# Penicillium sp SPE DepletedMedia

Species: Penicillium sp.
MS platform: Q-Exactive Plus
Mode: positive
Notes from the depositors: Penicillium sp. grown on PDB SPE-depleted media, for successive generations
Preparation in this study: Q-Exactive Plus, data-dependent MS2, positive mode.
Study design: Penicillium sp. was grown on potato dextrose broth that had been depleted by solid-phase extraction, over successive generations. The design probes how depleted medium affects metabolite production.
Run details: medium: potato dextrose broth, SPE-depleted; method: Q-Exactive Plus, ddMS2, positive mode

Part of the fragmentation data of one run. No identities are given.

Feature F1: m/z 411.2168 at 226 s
mzs = [259.169, 203.107, 153.055, 85.029, 69.034]
intensities = [100, 26, 32, 2, 4]

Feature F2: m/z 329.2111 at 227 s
mzs = [269.190, 227.143, 213.127, 199.112, 187.112, 171.080]
intensities = [7, 12, 11, 6, 100, 5]

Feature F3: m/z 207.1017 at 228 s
mzs = [207.102, 189.091, 173.108, 171.080, 163.112, 161.096, 151.039, 147.081, 147.044, 145.065, 133.101, 133.065, 133.029, 119.050, 115.964, 107.050]
intensities = [52, 47, 3, 2, 3, 100, 48, 4, 23, 3, 4, 7, 2, 2, 4, 14]

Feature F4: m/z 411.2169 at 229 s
mzs = [259.169, 203.107, 153.055, 69.034]
intensities = [100, 25, 30, 7]

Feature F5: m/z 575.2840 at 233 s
mzs = [575.283, 543.023, 495.327, 455.333, 375.714, 366.830, 249.186, 239.955, 145.102, 54.990]
intensities = [100, 2, 10, 40, 2, 2, 3, 2, 2, 2]

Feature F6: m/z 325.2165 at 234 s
mzs = [325.216, 269.154, 251.144, 237.127, 213.127, 209.096, 199.076, 197.096, 195.081, 185.096, 183.081, 171.081, 157.065, 145.065, 95.086, 71.086, 69.070, 55.055]
intensities = [12, 12, 41, 24, 43, 32, 33, 12, 100, 11, 44, 48, 57, 11, 12, 13, 11, 10]

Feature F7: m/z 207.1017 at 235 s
mzs = [207.102, 189.091, 173.107, 171.080, 163.112, 161.096, 151.039, 147.080, 147.044, 145.065, 133.101, 133.065, 133.029, 119.049, 115.964, 107.050, 105.070]
intensities = [50, 49, 3, 3, 3, 100, 49, 4, 22, 3, 4, 7, 2, 2, 5, 15, 2]

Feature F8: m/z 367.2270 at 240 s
mzs = [307.169, 269.154, 251.143, 227.107, 213.091, 209.096, 195.080, 194.072, 99.081, 71.086]
intensities = [11, 24, 10, 4, 6, 14, 40, 5, 55, 100]

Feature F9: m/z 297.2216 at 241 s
mzs = [297.221, 283.030, 281.050, 266.998, 241.158, 225.043, 213.127, 171.080, 157.065, 91.058, 81.070, 69.071, 57.071, 55.055]
intensities = [3, 37, 3, 6, 16, 2, 39, 40, 100, 3, 3, 4, 6, 4]

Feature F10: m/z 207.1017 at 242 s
mzs = [207.102, 189.091, 173.107, 171.080, 163.112, 161.096, 161.061, 151.039, 147.081, 147.044, 145.065, 143.086, 133.101, 133.065, 121.101, 115.964, 107.050]
intensities = [56, 44, 3, 2, 4, 100, 2, 51, 4, 25, 3, 2, 4, 6, 2, 6, 15]

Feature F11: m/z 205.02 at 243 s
mzs = [187.075, 187.040, 169.064, 163.039, 159.080, 149.133, 149.023, 141.070, 131.974, 131.086, 122.012, 121.102, 113.964, 72.938, 57.071]
intensities = [37, 2, 4, 7, 13, 3, 30, 3, 33, 6, 2, 3, 100, 4, 7]

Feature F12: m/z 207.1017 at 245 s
mzs = [207.102, 189.091, 173.108, 171.081, 163.112, 161.096, 151.039, 147.080, 147.044, 145.065, 133.101, 133.065, 121.101, 119.049, 115.964, 107.050]
intensities = [56, 45, 3, 2, 3, 100, 48, 4, 23, 3, 4, 6, 2, 2, 6, 15]

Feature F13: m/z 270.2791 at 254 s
mzs = [270.279, 158.154, 71.086, 68.944, 66.898, 57.071]
intensities = [100, 87, 80, 5, 5, 58]

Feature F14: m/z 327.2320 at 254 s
mzs = [239.143, 229.159, 225.127, 211.148, 183.081, 169.101, 155.086, 143.085, 141.070, 133.065, 131.085, 129.070, 105.070, 99.081, 71.086, 69.071, 57.071, 55.055]
intensities = [6, 5, 3, 38, 4, 7, 27, 5, 6, 46, 6, 30, 100, 15, 62, 7, 14, 4]

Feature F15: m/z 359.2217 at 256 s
mzs = [341.211, 326.188, 313.216, 299.200, 298.192, 257.153, 201.091, 66.054]
intensities = [100, 13, 2, 12, 3, 29, 18, 6]

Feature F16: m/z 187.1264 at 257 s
mzs = [187.126, 163.965, 163.940, 141.983, 135.970, 134.962, 128.951, 119.975, 118.968, 117.960, 116.952, 105.935, 90.948, 88.022, 83.086, 76.933, 65.886, 55.935]
intensities = [21, 6, 3, 6, 7, 20, 3, 51, 33, 20, 31, 6, 3, 100, 25, 7, 5, 8]

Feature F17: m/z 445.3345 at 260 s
mzs = [432.704, 371.221, 359.027, 345.242, 315.158, 313.178, 304.832, 225.042, 167.056, 143.016, 115.022, 113.868, 91.058, 89.006, 73.047, 71.086, 55.019]
intensities = [4, 17, 6, 6, 29, 4, 3, 5, 18, 92, 40, 3, 37, 14, 17, 4, 100]

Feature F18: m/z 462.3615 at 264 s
mzs = [183.967, 175.041, 167.056, 143.016, 115.974, 115.021, 89.006, 55.019]
intensities = [5, 7, 6, 100, 6, 35, 8, 74]

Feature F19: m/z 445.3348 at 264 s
mzs = [429.404, 359.030, 342.997, 225.044, 167.056, 149.045, 143.016, 115.022, 91.058, 89.006, 73.048, 66.901, 66.894, 58.087, 57.071, 55.019]
intensities = [4, 7, 5, 4, 16, 4, 98, 45, 44, 27, 19, 4, 4, 4, 4, 100]

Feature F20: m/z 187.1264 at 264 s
mzs = [187.126, 181.950, 163.964, 163.940, 142.068, 141.983, 135.969, 134.962, 119.975, 118.968, 117.960, 116.952, 105.935, 88.022, 83.086, 76.933, 66.022, 55.935]
intensities = [22, 3, 7, 7, 6, 7, 7, 21, 55, 39, 24, 40, 6, 100, 24, 8, 7, 6]

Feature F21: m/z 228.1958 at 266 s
mzs = [193.158, 175.148, 133.101, 121.100, 119.086, 116.108, 111.117, 109.102, 107.086, 97.102, 95.086, 93.070, 83.086, 81.070, 69.071, 67.055, 57.071, 55.055]
intensities = [5, 24, 17, 4, 8, 4, 4, 53, 5, 20, 100, 8, 38, 25, 22, 22, 4, 14]

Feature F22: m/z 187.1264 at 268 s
mzs = [187.126, 163.965, 163.941, 145.954, 141.983, 135.970, 134.963, 128.951, 119.975, 118.968, 117.960, 116.952, 105.935, 88.022, 83.086, 76.934, 59.991, 55.935]
intensities = [24, 8, 3, 3, 7, 7, 23, 3, 54, 38, 22, 36, 2, 100, 21, 8, 2, 5]

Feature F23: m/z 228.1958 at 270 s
mzs = [175.148, 151.148, 147.117, 137.096, 133.101, 123.117, 119.086, 111.081, 109.102, 97.102, 95.086, 93.070, 83.086, 81.071, 69.071, 67.055, 57.071, 55.055]
intensities = [26, 9, 8, 5, 19, 9, 14, 8, 65, 27, 100, 13, 45, 45, 19, 23, 9, 17]

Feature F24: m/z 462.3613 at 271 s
mzs = [413.739, 169.078, 143.016, 115.021, 111.897, 94.889, 89.006, 66.891, 57.071, 55.019]
intensities = [4, 4, 100, 37, 4, 4, 6, 4, 6, 44]

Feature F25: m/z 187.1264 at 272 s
mzs = [187.126, 163.965, 155.974, 145.955, 142.068, 141.983, 135.970, 134.962, 128.951, 119.975, 118.968, 117.960, 116.952, 105.935, 88.022, 83.086, 76.934, 55.935]
intensities = [24, 9, 3, 3, 3, 9, 7, 22, 3, 64, 49, 30, 38, 6, 100, 21, 3, 4]

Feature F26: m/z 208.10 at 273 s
mzs = [190.095, 164.116, 162.099, 161.096, 152.042, 151.039, 148.047, 147.044, 134.105, 134.068, 115.965, 108.053, 107.049]
intensities = [41, 2, 100, 9, 39, 21, 19, 6, 3, 3, 9, 10, 9]

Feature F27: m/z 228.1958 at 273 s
mzs = [175.148, 147.116, 133.101, 123.117, 119.086, 109.102, 107.086, 97.101, 97.065, 95.086, 93.070, 83.086, 81.071, 71.086, 69.070, 67.055, 57.071, 55.055]
intensities = [23, 5, 17, 6, 16, 57, 7, 25, 6, 100, 8, 51, 41, 5, 24, 30, 8, 20]

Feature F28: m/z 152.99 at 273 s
mzs = [135.044, 129.979, 111.969, 97.065, 93.070, 88.953, 85.029, 70.943, 69.034]
intensities = [100, 12, 31, 2, 2, 4, 5, 16, 4]

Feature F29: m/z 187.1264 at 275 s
mzs = [187.127, 163.965, 145.954, 142.069, 141.983, 135.970, 134.962, 119.975, 118.968, 117.960, 116.952, 105.935, 105.049, 88.022, 83.086, 76.934, 60.939, 55.935]
intensities = [27, 7, 6, 3, 9, 8, 26, 55, 48, 26, 48, 3, 3, 100, 23, 7, 2, 6]

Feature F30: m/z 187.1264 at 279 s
mzs = [187.127, 163.965, 145.954, 142.069, 141.983, 135.970, 134.962, 119.975, 118.968, 117.960, 116.952, 105.935, 100.957, 88.022, 83.086, 76.934, 59.991, 55.935]
intensities = [22, 10, 2, 3, 9, 9, 28, 68, 53, 34, 53, 3, 3, 100, 20, 10, 3, 4]

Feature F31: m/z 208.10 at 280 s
mzs = [190.094, 174.110, 164.115, 162.099, 161.096, 152.042, 151.039, 149.059, 148.084, 148.047, 147.044, 146.068, 134.105, 134.068, 116.968, 115.964, 108.053, 107.050]
intensities = [42, 3, 2, 100, 11, 36, 15, 3, 3, 18, 8, 3, 3, 2, 2, 12, 7, 3]

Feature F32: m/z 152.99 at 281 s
mzs = [135.044, 129.979, 111.969, 109.101, 97.065, 93.070, 88.953, 85.029, 79.055, 70.943, 69.034]
intensities = [100, 15, 40, 2, 2, 4, 6, 2, 2, 22, 2]

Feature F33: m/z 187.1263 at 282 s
mzs = [187.126, 163.965, 145.955, 141.983, 135.970, 134.962, 128.951, 119.975, 118.968, 117.960, 116.952, 105.935, 100.957, 88.022, 83.086, 76.933, 60.939, 55.935]
intensities = [20, 10, 3, 10, 9, 32, 3, 80, 50, 33, 60, 3, 3, 100, 23, 11, 3, 8]

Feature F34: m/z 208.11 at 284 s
mzs = [190.095, 172.084, 164.114, 162.099, 161.096, 152.042, 151.039, 149.060, 148.047, 147.044, 134.104, 134.068, 133.974, 120.081, 115.964, 108.053, 107.050]
intensities = [44, 2, 2, 100, 4, 33, 15, 6, 15, 4, 3, 3, 2, 2, 8, 11, 3]

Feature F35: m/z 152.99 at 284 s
mzs = [135.044, 129.979, 111.969, 93.071, 88.953, 85.029, 70.943, 69.034, 66.024]
intensities = [100, 18, 44, 3, 3, 7, 20, 5, 3]

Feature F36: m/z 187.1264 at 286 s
mzs = [187.126, 163.965, 145.955, 142.069, 141.983, 135.970, 134.962, 119.975, 118.968, 117.960, 116.952, 105.935, 105.048, 100.957, 88.022, 83.086, 77.941, 76.934]
intensities = [27, 11, 4, 4, 10, 11, 32, 75, 54, 39, 63, 2, 3, 2, 100, 23, 2, 11]

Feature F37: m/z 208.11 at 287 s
mzs = [190.094, 172.084, 164.115, 162.100, 161.096, 152.042, 151.039, 149.059, 148.048, 147.044, 134.104, 133.974, 122.104, 115.965, 108.053, 107.050, 104.019]
intensities = [43, 3, 3, 100, 9, 40, 23, 4, 20, 7, 2, 2, 2, 12, 8, 3, 2]

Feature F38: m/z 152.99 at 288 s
mzs = [135.044, 129.979, 125.060, 111.969, 97.065, 93.070, 89.003, 88.953, 85.029, 79.055, 70.943, 69.034]
intensities = [100, 21, 2, 45, 2, 3, 3, 4, 5, 2, 23, 6]

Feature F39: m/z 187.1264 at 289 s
mzs = [187.127, 163.965, 163.940, 142.069, 141.983, 135.970, 134.962, 123.945, 119.975, 118.968, 117.960, 116.952, 100.957, 88.022, 83.086, 76.934, 55.935, 55.055]
intensities = [25, 11, 3, 3, 12, 10, 31, 2, 69, 52, 32, 48, 3, 100, 25, 9, 3, 3]

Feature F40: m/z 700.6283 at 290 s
mzs = [489.273, 482.344, 482.138, 375.385, 334.993, 267.987, 192.997, 143.016, 115.022, 105.001, 89.006, 73.029, 71.086, 66.895, 55.019]
intensities = [4, 4, 4, 4, 4, 3, 3, 72, 47, 7, 49, 6, 4, 3, 100]

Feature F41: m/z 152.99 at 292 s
mzs = [135.044, 129.979, 111.969, 111.044, 107.086, 88.953, 85.029, 83.050, 79.055, 70.943, 69.034, 66.926]
intensities = [100, 18, 51, 2, 2, 2, 3, 2, 2, 23, 3, 3]

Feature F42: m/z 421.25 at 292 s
mzs = [375.218, 357.209, 355.193, 353.176, 339.199, 337.182, 335.167, 305.303, 281.896, 271.101, 202.952, 149.137, 64.950, 58.913]
intensities = [26, 100, 49, 8, 22, 67, 48, 4, 3, 4, 3, 4, 3, 4]

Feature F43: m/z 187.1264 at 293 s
mzs = [187.126, 163.965, 145.954, 142.068, 141.983, 135.970, 134.962, 119.975, 118.968, 117.960, 116.952, 101.965, 100.958, 94.944, 88.022, 83.086, 76.934, 55.935]
intensities = [24, 16, 3, 2, 13, 13, 33, 80, 57, 34, 63, 2, 3, 2, 100, 27, 13, 7]

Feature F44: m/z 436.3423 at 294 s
mzs = [402.697, 295.998, 167.035, 149.024, 117.044, 71.086, 57.071]
intensities = [3, 3, 3, 100, 3, 21, 12]

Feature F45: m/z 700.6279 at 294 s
mzs = [355.071, 313.956, 186.791, 144.949, 143.016, 115.022, 105.001, 89.006, 73.029, 71.086, 57.071, 55.019, 51.027]
intensities = [3, 3, 3, 3, 72, 49, 5, 58, 10, 3, 3, 100, 3]

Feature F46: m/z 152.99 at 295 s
mzs = [135.044, 129.979, 111.969, 111.044, 100.014, 93.070, 88.953, 85.029, 70.942, 69.034]
intensities = [100, 24, 43, 2, 2, 4, 7, 2, 26, 3]

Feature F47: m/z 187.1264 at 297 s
mzs = [187.126, 163.965, 145.955, 142.069, 141.984, 135.970, 134.962, 119.976, 118.968, 117.960, 116.952, 105.936, 105.049, 104.952, 100.958, 88.022, 83.086, 76.934]
intensities = [23, 11, 3, 3, 16, 14, 42, 92, 78, 43, 70, 3, 4, 6, 7, 100, 27, 9]

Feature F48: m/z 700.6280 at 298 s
mzs = [354.921, 354.768, 224.129, 143.016, 139.988, 115.960, 115.022, 105.001, 98.091, 89.006, 73.029, 71.086, 55.903, 55.019]
intensities = [2, 2, 2, 70, 2, 2, 46, 5, 3, 51, 9, 4, 2, 100]

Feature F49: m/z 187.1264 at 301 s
mzs = [187.126, 163.965, 163.940, 145.955, 142.068, 141.983, 135.970, 134.962, 119.975, 118.968, 117.960, 116.952, 105.935, 100.957, 88.022, 83.086, 76.934, 55.935]
intensities = [20, 9, 2, 6, 3, 12, 13, 38, 100, 65, 43, 61, 3, 5, 93, 22, 13, 3]

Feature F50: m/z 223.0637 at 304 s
mzs = [223.066, 207.032, 199.999, 149.024, 135.116, 119.016, 105.001, 91.058, 87.045, 77.006, 73.048, 73.029, 55.019]
intensities = [11, 7, 4, 20, 3, 100, 69, 4, 88, 5, 4, 5, 7]

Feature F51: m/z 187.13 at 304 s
mzs = [187.127, 163.965, 145.954, 142.991, 142.068, 141.984, 135.970, 134.962, 119.976, 118.968, 117.960, 116.952, 104.952, 100.957, 88.022, 83.086, 76.934, 55.935]
intensities = [21, 11, 7, 3, 5, 14, 10, 41, 100, 73, 46, 72, 3, 3, 90, 21, 14, 3]

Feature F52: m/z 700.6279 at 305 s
mzs = [143.016, 115.022, 105.001, 89.006, 73.029, 71.086, 65.948, 65.945, 57.071, 55.019]
intensities = [70, 45, 6, 50, 9, 5, 3, 3, 8, 100]

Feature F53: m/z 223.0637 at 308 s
mzs = [223.063, 209.012, 207.033, 161.161, 149.024, 128.138, 119.016, 105.001, 91.058, 87.045, 77.006, 55.019]
intensities = [15, 4, 7, 4, 19, 4, 88, 69, 6, 100, 8, 13]

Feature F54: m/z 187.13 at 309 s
mzs = [187.127, 163.965, 145.954, 141.983, 135.970, 134.962, 119.975, 118.968, 117.960, 116.952, 105.049, 104.952, 100.957, 88.022, 83.086, 76.934, 55.935]
intensities = [18, 13, 5, 15, 13, 44, 100, 72, 47, 72, 2, 2, 7, 80, 18, 14, 2]

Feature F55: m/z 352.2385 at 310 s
mzs = [352.238, 282.160, 212.082, 71.086]
intensities = [74, 100, 11, 35]

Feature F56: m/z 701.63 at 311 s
mzs = [586.240, 144.020, 143.016, 115.022, 108.025, 89.006, 73.029, 66.890, 61.925, 56.022, 55.019]
intensities = [4, 8, 79, 57, 4, 67, 9, 4, 3, 6, 100]

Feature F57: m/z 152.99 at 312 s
mzs = [135.117, 135.044, 129.979, 111.969, 98.007, 97.065, 93.070, 92.103, 89.002, 88.953, 85.029, 83.050, 70.943, 69.034, 61.971, 54.927]
intensities = [2, 100, 42, 93, 2, 4, 2, 2, 11, 11, 2, 3, 40, 3, 2, 2]

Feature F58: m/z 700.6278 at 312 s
mzs = [161.027, 143.016, 115.022, 105.001, 89.006, 73.029, 71.086, 57.071, 55.019]
intensities = [3, 76, 54, 3, 57, 12, 9, 6, 100]

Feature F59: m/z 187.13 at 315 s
mzs = [187.126, 163.965, 145.955, 142.069, 141.984, 135.970, 134.962, 119.976, 118.968, 117.960, 116.952, 104.952, 100.957, 88.022, 83.086, 76.934]
intensities = [14, 14, 4, 4, 14, 16, 41, 100, 72, 43, 75, 4, 5, 58, 13, 11]

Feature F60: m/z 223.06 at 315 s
mzs = [209.013, 207.032, 149.023, 119.017, 105.001, 96.991, 87.045, 77.006, 75.097, 73.047, 73.029, 67.896, 59.050, 55.019]
intensities = [5, 7, 17, 99, 78, 4, 100, 9, 3, 5, 3, 4, 3, 19]

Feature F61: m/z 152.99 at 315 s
mzs = [135.044, 129.979, 111.969, 98.008, 93.071, 89.003, 88.953, 85.029, 79.055, 70.943, 69.034, 55.055]
intensities = [84, 38, 100, 3, 3, 10, 14, 4, 4, 56, 3, 3]

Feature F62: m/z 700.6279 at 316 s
mzs = [161.027, 143.016, 115.022, 105.001, 89.006, 85.102, 73.029, 71.086, 57.071, 55.019]
intensities = [2, 88, 51, 6, 62, 3, 10, 6, 5, 100]

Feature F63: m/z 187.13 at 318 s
mzs = [187.126, 163.965, 145.954, 141.984, 135.970, 134.962, 119.975, 118.968, 117.960, 116.952, 104.952, 100.957, 88.022, 83.086, 76.934]
intensities = [10, 12, 5, 13, 11, 44, 100, 79, 46, 76, 3, 6, 54, 11, 14]

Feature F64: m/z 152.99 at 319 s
mzs = [135.044, 129.979, 111.969, 107.086, 100.015, 98.008, 89.002, 88.953, 70.943, 69.034]
intensities = [61, 39, 100, 3, 4, 4, 9, 15, 46, 4]

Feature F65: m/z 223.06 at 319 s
mzs = [149.023, 124.900, 119.016, 116.086, 105.001, 98.110, 91.058, 87.045, 77.006, 73.047, 66.894, 66.890, 57.071, 55.019]
intensities = [7, 3, 100, 3, 63, 3, 5, 87, 6, 3, 4, 4, 4, 16]

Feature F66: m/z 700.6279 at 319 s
mzs = [143.016, 115.022, 105.001, 89.006, 85.102, 73.029, 71.086, 57.071, 55.019]
intensities = [77, 56, 6, 58, 2, 9, 5, 7, 100]

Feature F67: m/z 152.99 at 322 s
mzs = [135.044, 129.979, 117.960, 111.969, 98.008, 89.002, 88.953, 85.029, 71.061, 70.943, 69.034]
intensities = [69, 38, 2, 100, 8, 8, 9, 3, 2, 50, 3]

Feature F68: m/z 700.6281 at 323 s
mzs = [143.016, 115.022, 105.001, 89.006, 85.102, 73.029, 71.086, 57.071, 55.019]
intensities = [78, 50, 7, 54, 4, 8, 7, 5, 100]

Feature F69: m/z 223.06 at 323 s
mzs = [223.064, 207.032, 199.998, 166.184, 153.106, 152.043, 149.024, 137.026, 119.016, 105.001, 87.045, 77.006, 55.019]
intensities = [4, 5, 4, 4, 4, 4, 14, 4, 100, 73, 87, 7, 9]

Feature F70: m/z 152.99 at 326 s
mzs = [135.044, 129.979, 111.969, 100.014, 97.065, 97.010, 89.002, 88.953, 85.029, 70.943, 69.034, 56.890]
intensities = [55, 41, 100, 3, 3, 2, 14, 15, 3, 46, 3, 2]

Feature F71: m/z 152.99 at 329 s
mzs = [135.044, 129.979, 111.969, 100.014, 98.008, 93.070, 89.003, 88.953, 88.005, 85.029, 70.943]
intensities = [50, 39, 100, 3, 2, 3, 12, 10, 2, 4, 50]

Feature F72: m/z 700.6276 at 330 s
mzs = [143.016, 115.022, 105.001, 89.006, 85.102, 73.029, 71.086, 57.071, 55.019]
intensities = [74, 51, 6, 53, 3, 8, 5, 4, 100]

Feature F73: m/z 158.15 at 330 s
mzs = [158.154, 134.972, 130.065, 129.979, 123.117, 115.964, 102.092, 100.076, 95.086, 74.938, 58.066, 57.071]
intensities = [100, 1, 1, 1, 1, 2, 34, 1, 1, 1, 5, 7]

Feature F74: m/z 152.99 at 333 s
mzs = [135.044, 129.979, 111.969, 98.008, 97.065, 89.003, 88.953, 85.029, 70.943, 69.034, 66.890]
intensities = [89, 41, 100, 6, 2, 3, 10, 3, 46, 6, 2]
